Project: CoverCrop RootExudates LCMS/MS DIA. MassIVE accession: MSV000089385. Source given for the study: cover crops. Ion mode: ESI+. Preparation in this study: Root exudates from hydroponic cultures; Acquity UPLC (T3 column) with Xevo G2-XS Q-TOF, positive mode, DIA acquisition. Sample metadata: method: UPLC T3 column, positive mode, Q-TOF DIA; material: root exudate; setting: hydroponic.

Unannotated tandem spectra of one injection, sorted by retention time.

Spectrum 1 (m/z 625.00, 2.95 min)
mz,intensity
91.0545,173
115.0547,999
116.0545,195
118.0659,148
120.0806,261
134.0966,193
136.0753,156
140.0491,191
142.0658,470
158.0958,148
169.0767,829
170.0621,676
251.1187,208
393.2471,264

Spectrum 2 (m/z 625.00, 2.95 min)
mz,intensity
91.0545,161
115.0546,999
116.0543,214
118.0653,137
120.0807,205
133.0648,132
134.0967,164
140.0494,190
142.0655,427
169.0766,739
170.0616,703
251.1190,131
281.1479,129
393.2474,197

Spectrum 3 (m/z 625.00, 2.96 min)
mz,intensity
91.0547,135
115.0545,999
116.0532,194
118.0652,133
120.0800,161
133.0647,125
134.0966,152
140.0496,197
142.0654,443
169.0762,635
170.0612,701
188.0713,124
281.1479,111
393.2476,159

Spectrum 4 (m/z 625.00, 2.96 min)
mz,intensity
91.0543,143
115.0545,999
116.0547,232
118.0652,140
120.0802,176
134.0965,178
136.0757,112
140.0498,195
142.0652,451
169.0763,696
170.0614,725
188.0713,129
281.1484,111
393.2469,147

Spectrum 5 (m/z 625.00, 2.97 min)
mz,intensity
91.0543,152
115.0546,999
116.0539,222
118.0650,138
120.0807,234
134.0966,218
136.0756,140
140.0502,198
142.0655,466
169.0763,888
170.0617,697
188.0714,135
281.1483,149
393.2470,170

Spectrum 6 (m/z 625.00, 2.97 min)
mz,intensity
91.0545,163
115.0546,788
116.0536,169
118.0648,114
120.0805,312
134.0966,188
136.0758,145
140.0497,162
142.0656,365
169.0765,999
170.0627,547
281.1482,173
393.2466,170
455.1533,156

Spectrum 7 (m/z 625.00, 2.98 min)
mz,intensity
91.0546,139
115.0548,538
120.0810,295
121.0883,124
134.0966,151
136.0757,149
140.0494,105
142.0659,233
169.0767,999
170.0637,347
281.1476,206
366.2000,128
393.2473,171
455.1531,143

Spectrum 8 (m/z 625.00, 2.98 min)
mz,intensity
91.0550,122
114.0922,126
115.0546,340
120.0809,252
121.0889,111
134.0972,136
136.0754,140
142.0657,145
169.0767,999
170.0662,153
281.1484,271
366.1997,126
393.2466,173
455.1521,151

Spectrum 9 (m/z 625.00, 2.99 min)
mz,intensity
91.0545,95
114.0918,128
115.0545,263
120.0803,182
134.0966,117
136.0758,116
142.0659,107
169.0766,999
170.0803,128
279.0947,93
281.1485,323
366.1996,107
393.2470,143
455.1524,147

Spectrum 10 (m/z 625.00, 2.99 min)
mz,intensity
91.0547,100
114.0916,123
115.0543,217
120.0803,155
121.0880,94
134.0967,101
136.0754,130
138.0560,94
169.0764,999
170.0785,155
281.1480,288
366.1995,101
393.2466,151
455.1520,159

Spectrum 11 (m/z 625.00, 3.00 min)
mz,intensity
91.0546,123
114.0919,106
115.0548,209
120.0808,149
121.0882,114
134.0967,132
136.0757,175
169.0765,999
170.0795,146
279.0948,114
281.1479,249
366.1991,118
393.2472,187
455.1523,218

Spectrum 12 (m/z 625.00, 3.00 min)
mz,intensity
91.0544,164
115.0547,236
120.0805,213
121.0883,189
134.0971,169
136.0759,276
169.0764,999
170.0780,139
279.0943,144
281.1479,212
319.1375,162
366.2004,133
393.2467,295
455.1522,370

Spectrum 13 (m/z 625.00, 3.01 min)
mz,intensity
91.0544,287
115.0547,290
120.0804,350
121.0886,270
122.0963,202
134.0964,277
136.0760,488
160.1111,200
169.0767,999
201.0476,228
279.0940,240
319.1368,280
393.2469,488
455.1531,702

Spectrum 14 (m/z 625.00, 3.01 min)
mz,intensity
91.0542,355
115.0549,317
120.0810,477
121.0905,363
130.0506,288
134.0967,381
136.0760,608
169.0770,797
188.1434,297
201.0479,293
279.0941,294
319.1366,414
393.2464,690
455.1524,999

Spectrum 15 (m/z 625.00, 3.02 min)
mz,intensity
77.0388,321
91.0547,284
106.0657,332
120.0806,440
130.0511,385
134.0974,426
136.0756,432
169.0773,510
188.1436,305
279.0943,318
305.1581,303
319.1374,444
393.2466,689
455.1519,999

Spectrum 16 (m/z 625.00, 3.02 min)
mz,intensity
77.0390,525
79.0546,317
84.0450,398
106.0659,693
120.0807,403
130.0513,743
134.0969,450
136.0755,331
169.0775,359
188.1433,313
305.1578,390
319.1370,461
393.2475,768
455.1528,999

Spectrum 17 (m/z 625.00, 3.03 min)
mz,intensity
77.0389,660
79.0546,400
84.0449,519
100.1128,369
106.0655,999
120.0809,265
124.0765,377
130.0513,917
134.0966,304
212.1284,390
305.1576,346
319.1365,297
393.2475,562
455.1527,706

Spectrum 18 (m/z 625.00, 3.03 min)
mz,intensity
77.0388,639
79.0545,409
84.0446,452
100.1122,347
106.0654,999
124.0760,391
130.0505,819
134.0967,132
212.1287,407
229.1541,179
305.1570,239
319.1361,185
393.2464,326
455.1520,480

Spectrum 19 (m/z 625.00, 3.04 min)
mz,intensity
77.0390,642
79.0545,403
84.0448,435
100.1126,293
106.0656,999
107.0694,103
124.0762,371
130.0506,742
212.1286,350
229.1545,165
305.1575,192
319.1370,108
393.2469,203
455.1528,401

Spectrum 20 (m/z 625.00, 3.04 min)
mz,intensity
77.0390,641
79.0545,391
84.0447,395
100.1124,290
106.0656,999
107.0690,85
124.0762,355
130.0504,697
183.1501,86
212.1286,334
229.1549,166
305.1572,162
393.2471,149
455.1524,360

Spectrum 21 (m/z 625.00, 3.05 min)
mz,intensity
77.0391,659
79.0546,401
84.0448,380
100.1126,279
106.0656,999
107.0691,86
124.0760,357
130.0503,666
183.1495,75
212.1286,309
229.1545,149
305.1576,158
393.2466,117
455.1525,274

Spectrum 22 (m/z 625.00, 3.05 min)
mz,intensity
77.0389,656
79.0545,419
84.0446,364
100.1123,243
106.0656,999
107.0686,85
124.0761,369
130.0502,648
183.1494,71
212.1286,304
229.1548,136
305.1572,148
393.2462,97
455.1524,167

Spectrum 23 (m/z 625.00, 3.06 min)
mz,intensity
77.0390,661
79.0546,426
84.0446,353
100.1124,250
106.0656,999
107.0689,85
124.0762,385
130.0502,641
183.1496,68
212.1284,290
229.1546,141
305.1573,160
393.2470,85
455.1529,97

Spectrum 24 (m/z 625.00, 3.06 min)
mz,intensity
77.0390,658
79.0546,434
84.0446,358
85.0292,71
100.1126,255
106.0657,999
107.0690,90
124.0761,382
130.0502,641
183.1495,71
212.1286,293
229.1549,140
305.1577,173
393.2469,88

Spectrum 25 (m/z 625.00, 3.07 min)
mz,intensity
77.0390,662
79.0546,428
83.0856,66
84.0447,355
100.1124,249
106.0657,999
107.0685,85
124.0760,373
130.0502,631
183.1494,70
212.1285,296
229.1547,136
305.1573,196
393.2466,81

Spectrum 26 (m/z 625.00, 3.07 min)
mz,intensity
77.0390,652
79.0546,421
83.0858,67
84.0447,363
100.1124,253
106.0656,999
107.0692,90
124.0759,372
130.0502,658
183.1497,74
212.1285,300
229.1548,140
305.1573,221
393.2469,78

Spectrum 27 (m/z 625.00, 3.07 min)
mz,intensity
77.0389,653
79.0546,436
83.0857,74
84.0447,397
85.0294,79
100.1124,282
106.0656,999
107.0691,92
124.0760,381
130.0503,716
212.1286,325
229.1549,144
305.1576,244
393.2466,86

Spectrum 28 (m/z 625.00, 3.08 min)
mz,intensity
77.0390,650
79.0547,427
83.0859,83
84.0447,442
85.0294,81
100.1124,321
106.0656,999
107.0694,95
124.0762,383
130.0503,810
183.1496,89
212.1286,350
229.1552,177
305.1576,252

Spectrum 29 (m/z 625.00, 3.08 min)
mz,intensity
77.0390,660
79.0546,439
83.0857,95
84.0447,520
85.0293,101
100.1124,343
106.0656,999
107.0693,101
124.0759,379
130.0502,930
183.1493,99
212.1285,420
229.1549,185
305.1572,237

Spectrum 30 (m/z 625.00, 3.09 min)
mz,intensity
77.0390,679
79.0545,443
83.0860,100
84.0446,517
85.0293,103
100.1123,369
106.0656,999
107.0692,100
124.0760,389
130.0501,974
183.1495,99
212.1284,434
229.1549,192
305.1572,212

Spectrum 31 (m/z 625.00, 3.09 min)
mz,intensity
77.0390,680
79.0545,453
83.0859,87
84.0447,473
85.0292,92
100.1124,332
106.0657,999
107.0689,98
124.0761,397
130.0502,877
183.1497,95
212.1285,384
229.1551,178
305.1574,192

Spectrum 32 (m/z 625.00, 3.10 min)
mz,intensity
77.0392,678
79.0547,461
83.0859,71
84.0446,373
85.0290,74
100.1125,255
106.0659,999
107.0691,104
124.0762,403
130.0503,711
183.1497,75
212.1287,306
229.1550,144
305.1578,197

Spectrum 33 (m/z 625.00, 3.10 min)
mz,intensity
77.0392,673
78.0418,57
79.0547,460
84.0448,274
100.1125,196
106.0659,999
107.0694,95
124.0762,408
130.0503,533
183.1496,59
212.1288,238
229.1549,120
305.1578,227
393.2469,79

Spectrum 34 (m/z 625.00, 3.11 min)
mz,intensity
77.0391,668
78.0421,56
79.0547,462
84.0447,214
100.1124,161
106.0656,999
107.0695,105
120.0808,66
124.0760,403
130.0503,403
212.1285,191
229.1545,91
305.1577,312
393.2461,103

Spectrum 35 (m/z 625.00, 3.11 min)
mz,intensity
77.0390,643
79.0546,412
84.0448,170
100.1125,133
106.0656,999
107.0697,112
120.0812,96
124.0760,367
130.0505,314
212.1285,157
229.1545,71
305.1575,446
306.1611,63
393.2468,139

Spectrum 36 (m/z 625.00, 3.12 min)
mz,intensity
77.0390,611
79.0547,392
84.0450,147
100.1125,119
106.0655,999
107.0713,149
120.0807,188
124.0761,350
130.0509,293
212.1287,152
220.1334,104
305.1577,815
306.1619,117
393.2473,256

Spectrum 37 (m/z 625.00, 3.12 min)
mz,intensity
77.0389,357
79.0547,233
106.0655,558
107.0721,112
120.0806,252
124.0764,204
130.0516,201
212.1290,123
220.1337,135
238.1449,115
305.1576,999
306.1620,138
319.1371,170
393.2475,334

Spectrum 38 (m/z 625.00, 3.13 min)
mz,intensity
77.0389,187
79.0545,111
106.0659,256
120.0812,273
121.0887,128
124.0761,93
130.0520,136
212.1290,84
220.1338,145
238.1449,132
305.1578,999
306.1618,130
319.1374,241
393.2475,323

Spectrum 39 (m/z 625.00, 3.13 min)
mz,intensity
77.0389,107
79.0546,79
106.0656,132
120.0808,291
121.0885,123
122.0965,76
130.0508,87
220.1339,161
238.1443,145
261.1312,82
305.1578,999
306.1619,133
319.1374,279
393.2474,371

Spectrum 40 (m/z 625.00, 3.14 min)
mz,intensity
77.0390,76
106.0658,82
120.0809,259
121.0885,114
122.0963,63
130.0520,68
159.1039,62
220.1334,139
238.1445,134
305.1573,999
306.1612,139
319.1368,175
393.2471,379
394.2502,80

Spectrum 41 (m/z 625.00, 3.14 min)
mz,intensity
77.0389,42
106.0655,43
120.0808,156
121.0885,79
122.0962,43
174.1289,37
220.1334,80
238.1445,78
305.1573,999
306.1612,136
307.1642,36
319.1362,69
393.2470,353
394.2500,75

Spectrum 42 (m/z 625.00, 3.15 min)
mz,intensity
77.0389,33
106.0659,35
120.0811,117
121.0885,65
122.0961,38
220.1340,49
238.1443,45
305.1578,999
305.3346,38
306.1618,147
307.1644,31
393.2474,354
394.2504,69
449.1646,35

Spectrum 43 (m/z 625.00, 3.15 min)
mz,intensity
120.0810,105
121.0891,67
122.0957,38
130.0524,37
188.1438,36
220.1342,33
305.1579,999
305.3347,36
306.1619,142
307.1642,36
387.2235,42
393.2477,363
394.2501,71
449.1643,45

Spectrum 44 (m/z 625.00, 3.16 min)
mz,intensity
91.0541,49
106.0656,50
120.0806,139
121.0888,118
122.0958,69
123.0817,44
130.0515,55
188.1435,49
305.1575,999
306.1617,134
387.2244,101
393.2473,500
394.2503,104
449.1641,58

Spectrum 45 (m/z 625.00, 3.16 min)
mz,intensity
91.0545,83
106.0656,84
120.0808,225
121.0891,239
122.0958,135
123.0813,75
130.0517,88
150.0805,96
212.1283,81
305.1574,798
306.1620,112
387.2242,206
393.2472,999
394.2498,215

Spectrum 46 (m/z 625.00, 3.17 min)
mz,intensity
77.0390,54
91.0543,64
106.0658,59
120.0808,174
121.0893,196
122.0960,104
130.0515,68
136.0756,54
150.0804,54
212.1290,54
305.1578,249
387.2238,127
393.2475,999
394.2504,203

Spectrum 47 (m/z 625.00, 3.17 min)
mz,intensity
77.0391,52
91.0545,61
106.0656,57
120.0808,176
121.0889,175
122.0960,101
130.0513,68
138.0917,54
167.0626,87
212.1289,64
305.1579,86
387.2240,76
393.2475,999
394.2507,206

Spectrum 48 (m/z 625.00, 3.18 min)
mz,intensity
91.0546,78
114.0918,70
120.0808,210
121.0892,192
122.0961,108
123.0809,66
130.0510,85
136.0762,72
167.0614,187
208.0616,70
212.1291,77
393.2474,999
394.2497,203
407.0466,82

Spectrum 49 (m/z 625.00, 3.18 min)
mz,intensity
91.0545,137
120.0808,302
121.0890,218
122.0963,138
123.0817,110
130.0520,166
136.0758,113
140.0503,157
167.0612,486
208.0615,125
212.1284,139
393.2475,999
394.2505,191
407.0465,141

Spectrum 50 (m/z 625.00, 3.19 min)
mz,intensity
91.0546,191
120.0806,392
121.0885,200
122.0962,188
123.0816,152
130.0525,263
140.0500,316
167.0609,999
169.0771,151
208.0610,175
212.1271,201
393.2475,762
394.2491,144
407.0468,185

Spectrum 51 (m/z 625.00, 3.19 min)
mz,intensity
91.0545,153
120.0806,274
121.0883,119
122.0963,132
123.0807,108
130.0511,168
136.0753,105
140.0501,332
167.0612,999
168.0661,161
169.0778,128
208.0614,138
212.1278,167
393.2469,303

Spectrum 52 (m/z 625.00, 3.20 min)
mz,intensity
91.0547,122
112.1126,94
120.0809,202
122.0970,112
130.0517,144
136.0755,91
140.0499,320
167.0609,999
168.0659,170
169.0772,127
185.0725,94
208.0612,121
212.1285,131
393.2463,181

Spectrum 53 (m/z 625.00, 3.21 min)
mz,intensity
91.0548,121
115.0543,81
120.0807,174
122.0971,98
130.0526,142
140.0503,327
167.0610,999
168.0665,155
169.0763,136
183.0927,82
185.0726,88
208.0615,113
212.1284,129
393.2466,136

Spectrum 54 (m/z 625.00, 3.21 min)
mz,intensity
91.0544,116
120.0808,145
122.0965,92
130.0524,133
140.0500,301
167.0608,999
168.0655,156
169.0765,166
183.0922,92
185.0712,80
208.0613,107
212.1282,116
393.2469,115
425.1415,89

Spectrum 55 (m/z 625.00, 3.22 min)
mz,intensity
91.0548,110
115.0545,90
120.0813,127
130.0515,116
140.0500,327
167.0610,999
168.0649,163
169.0766,190
183.0918,85
185.0719,88
208.0616,102
212.1285,111
393.2472,119
425.1419,90

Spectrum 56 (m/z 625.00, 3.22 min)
mz,intensity
91.0546,100
115.0546,92
120.0808,104
122.0966,78
130.0524,111
140.0499,335
167.0609,999
168.0654,168
169.0766,211
185.0722,89
208.0612,101
212.1286,100
380.2149,108
393.2466,112

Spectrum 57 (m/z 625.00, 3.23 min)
mz,intensity
91.0544,80
115.0542,75
120.0804,74
122.0962,72
130.0520,96
140.0498,323
167.0607,999
168.0647,156
169.0764,203
185.0716,83
208.0610,90
212.1286,86
380.2149,104
393.2458,98

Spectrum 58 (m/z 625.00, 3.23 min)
mz,intensity
91.0544,66
115.0538,62
122.0967,67
140.0497,323
167.0608,999
168.0647,155
169.0768,188
185.0721,87
195.0561,59
208.0611,65
212.1285,64
380.2155,70
393.2457,82
425.1427,57

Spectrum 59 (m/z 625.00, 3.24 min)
mz,intensity
91.0546,62
115.0548,63
120.0809,48
122.0965,77
140.0500,332
167.0609,999
168.0652,147
169.0770,183
185.0719,89
195.0558,59
208.0612,49
212.1284,50
393.2462,77
425.1431,63

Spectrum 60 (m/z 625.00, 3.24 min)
mz,intensity
91.0547,70
115.0551,71
120.0813,54
122.0967,87
136.0760,49
140.0502,322
167.0611,999
168.0653,157
169.0773,211
185.0720,88
195.0565,61
392.2163,49
393.2468,92
425.1431,69

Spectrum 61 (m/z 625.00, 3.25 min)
mz,intensity
91.0547,88
115.0546,94
120.0804,63
122.0969,96
140.0500,326
167.0611,999
168.0654,164
169.0775,267
185.0723,99
195.0567,62
380.2166,68
392.2153,60
393.2462,140
425.1430,104

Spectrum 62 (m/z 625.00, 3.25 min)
mz,intensity
91.0547,147
115.0545,141
120.0806,95
122.0970,105
123.0810,91
140.0502,333
167.0611,999
168.0661,179
169.0776,399
185.0720,92
380.2152,129
392.2149,95
393.2463,260
425.1426,182

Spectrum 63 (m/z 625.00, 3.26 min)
mz,intensity
91.0543,232
115.0546,216
120.0808,163
123.0815,160
136.0751,124
140.0501,321
167.0612,999
168.0663,206
169.0776,658
184.0741,129
380.2162,206
392.2161,169
393.2467,497
425.1428,343

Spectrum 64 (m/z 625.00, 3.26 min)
mz,intensity
86.0971,185
91.0547,345
115.0550,327
120.0807,205
123.0810,210
140.0502,265
167.0616,801
168.0677,217
169.0779,999
184.0748,189
380.2165,282
392.2166,220
393.2473,743
425.1428,632

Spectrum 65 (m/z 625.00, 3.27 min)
mz,intensity
86.0967,139
91.0546,257
109.0660,137
115.0545,323
120.0812,145
123.0818,168
140.0493,134
167.0618,407
168.0690,169
169.0773,999
380.2148,167
393.2473,623
425.1425,762
426.1464,154

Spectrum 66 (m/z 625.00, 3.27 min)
mz,intensity
91.0548,227
109.0666,122
115.0546,308
120.0807,123
123.0809,139
167.0617,252
168.0681,141
169.0774,999
170.0809,136
251.1011,114
393.2476,620
394.2485,131
425.1426,858
426.1460,160

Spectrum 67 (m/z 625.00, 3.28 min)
mz,intensity
91.0545,195
109.0666,127
115.0547,295
120.0808,119
123.0809,134
167.0625,175
168.0686,137
169.0776,999
170.0808,132
251.1008,144
393.2479,922
394.2502,196
425.1427,825
426.1464,154

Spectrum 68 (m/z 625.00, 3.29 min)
mz,intensity
91.0549,147
109.0658,104
115.0549,187
120.0803,82
123.0812,107
134.0975,76
167.0624,98
168.0687,82
169.0780,600
251.1011,140
393.2476,999
394.2503,214
425.1429,425
426.1464,75

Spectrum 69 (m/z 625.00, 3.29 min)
mz,intensity
91.0547,129
109.0661,86
115.0549,123
120.0809,76
123.0814,104
134.0973,82
163.0995,67
167.0631,79
169.0784,389
251.1012,116
363.1632,73
393.2479,999
394.2496,202
425.1427,214

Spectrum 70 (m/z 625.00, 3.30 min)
mz,intensity
91.0547,171
109.0661,99
115.0546,117
120.0808,92
123.0809,115
134.0971,113
135.1038,90
163.0991,96
169.0789,311
251.0999,92
363.1623,121
393.2478,999
394.2499,210
425.1426,142

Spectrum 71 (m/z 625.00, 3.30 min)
mz,intensity
91.0547,335
115.0546,138
120.0806,171
121.0894,127
123.0810,154
134.0972,184
135.1033,128
163.0997,144
169.0784,331
280.1912,146
363.1639,219
393.2472,999
394.2493,224
425.1430,124

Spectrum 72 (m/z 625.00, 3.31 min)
mz,intensity
91.0544,883
108.0813,272
120.0801,385
121.0896,253
123.0808,338
134.0968,359
136.0766,255
163.1011,271
167.0637,270
169.0779,523
280.1905,374
349.1831,394
363.1631,529
393.2466,999

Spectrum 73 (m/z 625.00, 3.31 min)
mz,intensity
91.0546,999
108.0806,262
120.0809,347
121.0909,316
123.0817,304
134.0973,300
136.0768,257
169.0780,375
222.1500,270
279.0945,243
280.1913,435
349.1834,539
363.1641,545
393.2471,354

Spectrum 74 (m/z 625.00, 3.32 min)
mz,intensity
91.0547,999
108.0813,274
120.0808,335
121.0891,290
123.0816,318
134.0969,255
136.0759,268
169.0779,303
222.1499,277
280.1909,396
349.1840,738
363.1636,514
425.1445,257
461.2010,241

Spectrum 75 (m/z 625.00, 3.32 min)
mz,intensity
91.0547,697
108.0812,249
120.0804,334
121.0891,375
122.0965,215
123.0813,289
134.0968,237
191.1667,214
222.1487,292
279.0949,212
280.1908,373
349.1835,999
363.1635,537
425.1425,332

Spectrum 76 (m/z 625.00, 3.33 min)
mz,intensity
91.0546,395
108.0810,186
120.0808,263
121.0900,354
123.0811,234
204.9816,174
222.1494,253
280.1908,210
349.1841,999
350.1881,174
357.0191,194
363.1634,422
385.9725,177
425.1436,277

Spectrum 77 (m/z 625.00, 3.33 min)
mz,intensity
91.0547,219
108.0809,152
120.0807,191
121.0895,347
123.0816,191
204.9817,151
222.1493,241
349.1841,999
350.1873,166
357.0195,141
363.1635,336
385.9729,140
392.2162,161
425.1427,146

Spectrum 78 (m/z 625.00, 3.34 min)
mz,intensity
91.0546,128
108.0816,113
120.0800,144
121.0892,310
122.0958,104
123.0816,117
136.0757,86
222.1495,232
278.1758,97
279.0955,84
349.1841,999
350.1884,167
363.1631,231
392.2157,121

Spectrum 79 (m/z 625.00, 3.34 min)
mz,intensity
91.0546,88
108.0814,86
120.0806,123
121.0894,348
122.0956,95
123.0811,87
136.0754,70
169.0791,68
222.1493,225
278.1752,79
349.1839,999
350.1877,164
363.1636,174
392.2160,74

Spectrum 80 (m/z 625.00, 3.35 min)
mz,intensity
91.0548,69
108.0816,66
115.0560,55
120.0810,113
121.0892,406
122.0955,95
123.0812,66
136.0760,55
169.0780,63
222.1495,244
278.1761,68
349.1838,999
350.1879,166
363.1627,125

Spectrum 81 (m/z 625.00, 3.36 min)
mz,intensity
91.0544,57
120.0813,112
121.0893,461
122.0949,93
123.0816,67
136.0762,55
169.0782,52
174.1487,49
222.1495,245
278.1755,54
279.0951,52
349.1841,999
350.1881,160
363.1636,114

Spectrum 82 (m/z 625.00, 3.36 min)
mz,intensity
91.0546,60
120.0811,113
121.0891,496
122.0951,101
123.0812,53
136.0760,55
169.0784,49
174.1490,49
222.1497,249
278.1762,60
279.0953,52
349.1841,999
350.1881,157
363.1634,108

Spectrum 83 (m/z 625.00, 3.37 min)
mz,intensity
91.0550,53
120.0812,104
121.0896,490
122.0954,101
123.0812,55
135.0820,47
136.0771,50
174.1488,53
222.1498,229
278.1762,71
279.0953,48
349.1845,999
350.1880,155
363.1640,99

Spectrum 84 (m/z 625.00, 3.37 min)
mz,intensity
91.0542,54
120.0806,96
121.0892,457
122.0949,88
123.0815,67
136.0764,57
174.1486,54
222.1498,209
265.1223,55
278.1761,77
349.1840,999
350.1877,149
363.1636,112
394.2331,51

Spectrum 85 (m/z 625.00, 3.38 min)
mz,intensity
91.0545,53
120.0809,91
121.0893,396
122.0950,77
123.0817,58
135.0814,45
136.0756,51
222.1497,178
265.1227,59
278.1760,55
349.1843,999
350.1879,153
363.1637,103
394.2324,51

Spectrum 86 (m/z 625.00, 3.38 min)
mz,intensity
91.0549,53
120.0808,92
121.0894,395
122.0947,74
123.0813,63
135.0811,47
136.0760,52
222.1498,177
265.1222,76
349.1842,999
350.1878,154
363.1633,100
365.1593,45
394.2310,52

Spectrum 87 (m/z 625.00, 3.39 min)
mz,intensity
91.0549,50
120.0805,102
121.0893,494
122.0945,89
123.0816,69
136.0760,56
199.0998,46
222.1493,221
265.1227,78
349.1841,999
350.1877,157
363.1640,111
365.1578,47
394.2303,44

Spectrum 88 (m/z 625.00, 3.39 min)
mz,intensity
91.0545,61
120.0810,115
121.0892,690
122.0946,113
123.0811,67
136.0760,55
192.1407,59
199.0996,52
222.1497,329
223.1523,60
265.1220,77
349.1844,999
350.1877,161
363.1630,140

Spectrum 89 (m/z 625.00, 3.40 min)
mz,intensity
120.0809,104
121.0893,659
122.0946,103
123.0825,50
136.0762,48
192.1401,65
220.1343,48
222.1495,317
223.1518,50
265.1228,60
305.1579,58
349.1843,999
350.1877,152
363.1640,203

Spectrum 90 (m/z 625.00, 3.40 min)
mz,intensity
120.0811,61
121.0890,346
122.0946,60
136.0764,35
192.1398,54
220.1338,38
222.1497,173
265.1226,43
305.1581,47
349.1841,999
349.3733,36
350.1877,152
363.1632,162
365.1585,44

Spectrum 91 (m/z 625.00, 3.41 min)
mz,intensity
120.0810,37
121.0892,161
122.0952,36
133.0864,32
192.1396,37
220.1340,37
222.1495,84
265.1225,40
349.1844,999
349.3734,39
350.1879,168
363.1636,100
365.1583,46
